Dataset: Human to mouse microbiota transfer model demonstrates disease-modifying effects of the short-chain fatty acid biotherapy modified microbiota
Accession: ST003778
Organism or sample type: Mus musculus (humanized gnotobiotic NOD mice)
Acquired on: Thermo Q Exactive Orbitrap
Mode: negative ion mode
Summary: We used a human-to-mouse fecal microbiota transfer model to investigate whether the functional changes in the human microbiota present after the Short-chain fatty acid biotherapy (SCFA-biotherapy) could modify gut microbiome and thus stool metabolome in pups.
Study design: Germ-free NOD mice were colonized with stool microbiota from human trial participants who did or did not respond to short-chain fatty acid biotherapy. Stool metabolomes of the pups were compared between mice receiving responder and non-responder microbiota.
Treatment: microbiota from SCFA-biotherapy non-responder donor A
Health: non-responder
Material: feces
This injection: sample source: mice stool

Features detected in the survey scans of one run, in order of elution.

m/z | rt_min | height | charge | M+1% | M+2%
87.009 | 10.22 | 6.6e5 | - | - | -
228.099 | 10.24 | 1.8e6 | - | - | -
299.124 | 10.24 | 4.1e5 | - | - | -
266.089 | 10.24 | 3.0e5 | - | - | -
212.031 | 10.25 | 1.2e6 | - | - | -
110.036 | 10.25 | 6.3e5 | - | - | -
223.082 | 10.25 | 3.9e5 | - | - | -
121.029 | 10.25 | 3.5e5 | - | - | -
213.007 | 10.25 | 3.4e5 | - | - | -
373.112 | 10.25 | 3.1e5 | - | - | -
539.139 | 10.25 | 3.0e5 | - | - | -
212.093 | 10.25 | 2.6e5 | - | - | -
357.082 | 10.25 | 2.5e5 | - | - | -
220.072 | 10.27 | 1.8e6 | - | - | -
273.182 | 10.27 | 8.7e5 | - | - | -
213.024 | 10.27 | 7.2e5 | - | - | -
172.025 | 10.27 | 3.1e5 | - | - | -
307.130 | 10.28 | 8.4e5 | - | - | -
194.082 | 10.28 | 2.9e5 | - | - | -
141.030 | 10.28 | 2.6e5 | - | - | -
149.082 | 10.30 | 9.7e5 | - | - | -
176.046 | 10.30 | 7.1e5 | - | - | -
290.124 | 10.30 | 6.5e5 | - | - | -
203.075 | 10.30 | 6.0e5 | - | - | -
225.030 | 10.30 | 3.7e5 | - | - | -
465.150 | 10.30 | 3.3e5 | - | - | -
231.123 | 10.30 | 3.2e5 | - | - | -
173.056 | 10.31 | 2.4e6 | - | - | -
326.108 | 10.31 | 5.4e5 | - | - | -
570.134 | 10.31 | 3.0e5 | - | - | -
237.098 | 10.33 | 2.4e6 | - | - | -
91.040 | 10.33 | 1.2e6 | - | - | -
153.039 | 10.33 | 3.6e5 | - | - | -
99.045 | 10.33 | 2.9e5 | - | - | -
135.066 | 10.34 | 2.6e6 | - | - | -
240.071 | 10.34 | 4.2e5 | - | - | -
225.037 | 10.34 | 3.6e5 | - | - | -
159.066 | 10.34 | 3.0e5 | - | - | -
356.098 | 10.34 | 2.5e5 | - | - | -
140.035 | 10.34 | 2.5e5 | - | - | -
201.040 | 10.36 | 2.5e6 | - | - | -
181.036 | 10.36 | 1.6e6 | - | - | -
307.082 | 10.36 | 1.0e6 | - | - | -
265.093 | 10.36 | 8.6e5 | - | - | -
262.072 | 10.36 | 6.4e5 | - | - | -
87.009 | 10.36 | 5.9e5 | - | - | -
319.103 | 10.36 | 3.0e5 | - | - | -
344.098 | 10.36 | 2.8e5 | - | - | -
269.114 | 10.36 | 2.7e5 | - | - | -
283.118 | 10.36 | 2.5e5 | - | - | -
263.077 | 10.37 | 1.2e6 | - | - | -
284.044 | 10.37 | 6.8e5 | - | - | -
595.129 | 10.37 | 5.9e5 | - | - | -
85.029 | 10.37 | 2.9e5 | - | - | -
224.055 | 10.37 | 2.7e5 | - | - | -
253.130 | 10.37 | 2.7e5 | - | - | -
159.535 | 10.37 | 2.6e5 | - | - | -
448.145 | 10.37 | 2.6e5 | - | - | -
271.082 | 10.39 | 2.4e6 | - | - | -
297.061 | 10.39 | 6.4e5 | - | - | -
400.124 | 10.39 | 3.0e5 | - | - | -
739.494 | 10.39 | 2.9e5 | - | - | -
294.084 | 10.39 | 2.9e5 | - | - | -
155.082 | 10.39 | 2.8e5 | - | - | -
296.113 | 10.39 | 2.5e5 | - | - | -
307.102 | 10.40 | 6.3e5 | - | - | -
292.081 | 10.40 | 4.1e5 | - | - | -
129.038 | 10.40 | 3.7e5 | - | - | -
317.125 | 10.40 | 3.0e5 | - | - | -
289.165 | 10.40 | 2.6e5 | - | - | -
195.066 | 10.40 | 2.5e5 | - | - | -
327.093 | 10.42 | 5.0e5 | - | - | -
291.018 | 10.42 | 3.8e5 | - | - | -
360.128 | 10.42 | 3.5e5 | - | - | -
677.341 | 10.42 | 3.4e5 | - | - | -
440.086 | 10.42 | 3.0e5 | - | - | -
230.066 | 10.44 | 9.6e5 | - | - | -
277.039 | 10.44 | 7.8e5 | - | - | -
321.109 | 10.44 | 7.1e5 | - | - | -
432.149 | 10.44 | 4.3e5 | - | - | -
281.033 | 10.44 | 3.3e5 | - | - | -
320.097 | 10.44 | 2.8e5 | - | - | -
217.082 | 10.44 | 2.7e5 | - | - | -
363.107 | 10.45 | 7.8e5 | - | - | -
87.009 | 10.45 | 6.5e5 | - | - | -
230.114 | 10.45 | 5.6e5 | - | - | -
153.030 | 10.45 | 3.7e5 | - | - | -
399.150 | 10.45 | 3.4e5 | - | - | -
353.135 | 10.45 | 2.9e5 | - | - | -
427.128 | 10.45 | 2.7e5 | - | - | -
413.155 | 10.45 | 2.7e5 | - | - | -
246.989 | 10.45 | 2.6e5 | - | - | -
487.304 | 10.45 | 2.5e5 | - | - | -
91.040 | 10.47 | 2.5e6 | - | - | -
320.077 | 10.47 | 8.2e5 | - | - | -
155.035 | 10.47 | 8.1e5 | - | - | -
120.050 | 10.47 | 5.5e5 | - | - | -
218.112 | 10.47 | 5.5e5 | - | - | -
307.049 | 10.47 | 5.2e5 | - | - | -
273.097 | 10.47 | 5.1e5 | - | - | -
